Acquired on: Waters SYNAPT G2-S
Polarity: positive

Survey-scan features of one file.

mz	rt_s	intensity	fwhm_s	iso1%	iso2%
534.484	690	3.5e3	10	-	-
600.410	690	3.2e3	8	-	-
911.720	690	3.0e3	32	66	-
948.789	690	2.6e3	64	-	-
516.472	690	1.6e3	10	-	-
923.763	690	1.2e3	33	-	-
908.713	690	1.1e3	37	-	-
796.609	694	5.1e3	10	40	-
909.697	694	1.5e3	19	69	-
938.751	698	2.7e3	28	-	-
895.745	698	2.0e3	57	-	-
155.128	698	1.5e3	23	-	-
891.732	698	1.1e3	55	-	-
605.542	700	1.3e3	12	-	-
122.071	700	1.1e3	133	-	-
896.761	702	1.6e3	47	-	-
136.086	702	1.5e3	126	-	-
948.798	702	1.3e3	30	-	-
190.107	702	1.2e3	129	-	-
918.690	702	1.2e3	23	-	-
940.779	702	1.1e3	13	-	-
752.582	707	4.5e3	9	43	-
600.411	707	3.1e3	9	-	-
837.728	707	2.5e3	148	59	-
599.405	707	2.0e3	13	-	-
970.725	707	1.5e3	78	-	-
619.523	707	1.3e3	62	-	-
901.714	707	1.2e3	51	79	-
696.537	711	3.3e4	9	46	11
736.528	711	3.0e4	9	41	10
752.502	711	1.4e4	9	42	19
534.485	711	1.1e4	9	39	-
516.474	711	4.7e3	9	42	-
923.774	711	1.9e3	123	-	-
575.531	711	1.9e3	89	-	-
262.251	711	1.4e3	12	-	-
985.700	713	1.4e3	55	-	-
923.791	713	1.2e3	23	-	-
883.694	713	1.2e3	93	-	-
708.557	719	3.2e3	8	-	-
